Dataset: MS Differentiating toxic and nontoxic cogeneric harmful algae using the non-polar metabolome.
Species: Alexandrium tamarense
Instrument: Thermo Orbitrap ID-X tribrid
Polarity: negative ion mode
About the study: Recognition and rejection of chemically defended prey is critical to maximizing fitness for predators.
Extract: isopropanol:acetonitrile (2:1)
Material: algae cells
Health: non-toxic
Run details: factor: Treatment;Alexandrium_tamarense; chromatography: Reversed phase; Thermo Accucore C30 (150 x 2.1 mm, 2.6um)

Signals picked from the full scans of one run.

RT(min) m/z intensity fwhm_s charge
0.72 163.002 1.2e5 9 -
0.72 448.893 9.1e4 7 -
0.72 449.082 8.1e4 8 -
0.72 512.886 7.5e4 5 -
0.72 342.943 7.4e4 8 -
0.73 218.934 4.1e5 6 1
0.73 360.847 3.6e5 6 1
0.73 330.917 3.3e5 7 -
0.73 318.888 2.6e5 6 -
0.73 280.921 2.3e5 6 -
0.73 434.869 2.1e5 6 1
0.73 558.878 1.5e5 6 1
0.73 320.886 1.4e5 5 -
0.73 503.919 1.3e5 8 -
0.73 290.957 1.1e5 6 -
0.73 152.944 9.5e4 9 -
0.73 273.886 9.1e4 6 -
0.73 504.855 8.8e4 6 -
0.73 305.903 8.7e4 6 -
0.73 239.836 8.3e4 6 -
0.73 428.835 8.1e4 5 -
0.73 454.865 7.7e4 6 -
0.73 276.793 7.6e4 5 -
0.73 502.858 7.4e4 6 -
0.74 356.852 4.9e5 6 1
0.74 444.898 4.8e5 6 1
0.74 483.861 4.6e5 6 -
0.74 224.812 3.5e5 5 -
0.74 312.857 3.3e5 6 1
0.74 320.889 3.2e5 6 -
0.74 296.851 2.0e5 6 -
0.74 604.871 1.6e5 7 1
0.74 150.947 1.5e5 5 -
0.74 338.792 1.4e5 5 -
0.74 426.838 1.4e5 6 -
0.74 182.870 1.3e5 6 -
0.74 381.906 1.2e5 4 -
0.74 347.824 1.1e5 4 -
0.74 388.876 1.1e5 6 -
0.74 585.231 1.0e5 8 -
0.74 232.911 9.8e4 7 -
0.74 390.873 9.8e4 6 -
0.74 442.744 9.3e4 4 -
0.74 395.898 9.1e4 4 -
0.74 174.839 8.8e4 4 -
0.74 290.950 8.7e4 5 -
0.74 261.860 8.0e4 5 -
0.74 575.785 8.0e4 3 -
0.74 561.876 8.0e4 5 -
0.74 541.820 7.4e4 5 -
0.75 281.918 4.8e5 7 1
0.75 160.842 4.8e5 3 -
0.75 348.821 3.9e5 5 1
0.75 269.892 3.5e5 6 -
0.75 588.808 3.1e5 4 1
0.75 471.835 2.9e5 6 -
0.75 271.889 2.8e5 6 -
0.75 587.811 2.8e5 5 -
0.75 436.867 2.6e5 5 -
0.75 576.782 2.3e5 4 1
0.75 288.820 2.3e5 5 1
0.75 494.886 2.3e5 7 -
0.75 585.814 1.7e5 4 -
0.75 286.822 1.6e5 5 -
0.75 461.806 1.6e5 4 -
0.75 224.907 1.6e5 6 -
0.75 454.770 1.4e5 4 -
0.75 540.819 1.2e5 6 -
0.75 456.768 1.2e5 4 -
0.75 438.864 1.2e5 4 -
0.75 156.912 1.2e5 7 -
0.75 550.848 1.1e5 6 1
0.75 566.753 1.1e5 4 1
0.75 380.844 1.1e5 5 -
0.75 304.826 1.1e5 4 -
0.75 548.851 1.0e5 6 -
0.75 450.776 1.0e5 4 -
0.75 532.788 9.6e4 5 -
0.75 416.809 9.4e4 5 -
0.75 300.846 9.4e4 6 -
0.75 295.874 9.3e4 4 -
0.75 340.789 9.2e4 5 -
0.75 159.905 8.9e4 6 -
0.75 455.928 8.8e4 7 -
0.75 291.947 8.0e4 6 -
0.75 531.791 7.4e4 4 -
0.75 455.771 7.4e4 3 -
0.76 462.802 4.5e5 5 1
0.76 491.892 4.1e5 7 -
0.76 584.813 2.4e5 6 -
0.76 346.824 2.3e5 5 -
0.76 594.842 2.2e5 6 -
0.76 152.973 2.0e5 4 -
0.76 328.917 1.9e5 6 1
0.76 476.826 1.8e5 6 1
0.76 452.773 1.6e5 4 -
0.76 302.828 1.6e5 5 -
0.76 300.831 1.5e5 4 -
0.76 568.750 1.4e5 3 1
0.76 595.843 1.3e5 5 -
0.76 352.815 1.3e5 4 -
0.76 466.797 1.2e5 4 -
0.76 574.784 1.2e5 4 -
0.76 444.741 1.1e5 4 -
0.76 274.896 1.1e5 4 -
0.76 530.791 1.0e5 6 -
0.76 266.932 1.0e5 4 -
0.76 278.791 1.0e5 5 -
0.76 324.883 9.3e4 6 -
0.76 538.822 9.3e4 4 -
0.76 328.764 9.2e4 3 -
0.76 462.896 9.1e4 7 -
0.76 580.776 8.7e4 3 1
0.76 453.774 8.6e4 4 -
0.76 172.841 8.2e4 6 -
0.76 319.889 7.9e4 6 -
0.76 446.739 7.7e4 4 -
0.76 558.722 7.7e4 3 -
0.76 387.133 7.6e4 7 -
0.77 238.835 4.2e5 5 -
0.77 222.969 3.6e5 7 1
0.77 586.810 3.5e5 6 -
0.77 212.940 3.3e5 6 1
0.77 493.890 2.9e5 7 -
0.77 460.805 2.9e5 5 -
0.77 596.839 2.7e5 6 1
0.77 226.809 2.7e5 5 1
0.77 310.860 2.5e5 6 1
0.77 222.815 2.5e5 5 -
0.77 289.949 2.2e5 7 -
0.77 316.891 2.2e5 6 1
0.77 298.849 2.0e5 6 -
0.77 206.908 1.7e5 6 -
0.77 320.732 1.6e5 4 1
0.77 424.840 1.2e5 6 -
0.77 154.970 1.1e5 7 -
0.77 208.906 1.0e5 7 -
0.77 217.938 1.0e5 7 -
0.77 318.735 1.0e5 5 -
0.77 191.922 1.0e5 4 -
0.77 225.813 9.9e4 4 -
0.77 223.816 9.3e4 4 -
0.77 494.826 8.9e4 5 -
0.77 226.904 8.7e4 6 -
0.77 184.927 8.5e4 7 -
0.77 240.833 8.2e4 4 -
0.77 280.789 8.0e4 6 -
0.78 380.905 4.7e5 7 -
0.78 484.857 4.4e5 6 1
0.78 322.886 2.6e5 2 -
0.78 256.903 2.1e5 6 -
0.78 606.868 1.3e5 7 1
0.78 264.932 1.3e5 7 -
0.78 184.868 1.2e5 6 -
0.78 380.911 1.1e5 5 -
0.78 388.943 1.1e5 7 -
0.78 270.893 9.8e4 5 -
0.78 321.889 8.2e4 6 -
0.78 403.089 7.8e4 6 -
0.79 215.033 3.3e5 11 -
0.79 182.930 3.1e5 7 -
0.79 165.940 2.8e5 7 -
0.79 326.920 2.7e5 6 1
0.79 331.918 1.1e5 7 -
0.79 474.036 1.1e5 10 -
0.80 216.981 3.5e5 9 -
0.80 208.956 2.6e5 6 -
0.80 207.949 2.4e5 6 -
0.80 336.949 1.1e5 3 -
0.80 217.030 9.7e4 12 -
0.80 211.940 8.4e4 5 -
0.80 568.907 8.0e4 7 -
0.80 209.962 3.0e5 10 -
0.80 351.075 2.4e5 6 -
0.80 340.946 2.2e5 6 -
0.80 266.044 2.0e5 6 -
0.80 232.998 2.0e5 11 -
0.80 237.044 1.5e5 6 -
0.80 167.002 1.4e5 7 -
0.80 276.954 1.2e5 4 -
0.80 161.944 1.2e5 9 -
0.80 407.102 1.1e5 7 -
0.80 294.039 1.1e5 9 -
0.80 433.118 1.0e5 7 -
0.80 207.007 1.0e5 5 -
0.80 266.932 8.7e4 4 -
0.80 614.899 8.7e4 8 -
0.80 342.119 7.5e4 5 -
0.81 264.052 4.6e5 6 1
0.81 209.944 3.8e5 7 -
0.81 269.044 2.0e5 6 -
0.81 310.070 1.6e5 7 -
0.81 390.934 8.1e4 11 -
0.81 181.017 8.0e4 4 -
0.82 297.134 4.5e5 7 1
0.82 220.098 2.2e5 4 -
0.82 326.065 2.0e5 7 -
0.82 241.917 1.7e5 6 -
0.82 289.917 1.6e5 7 -
0.82 166.833 1.2e5 6 -
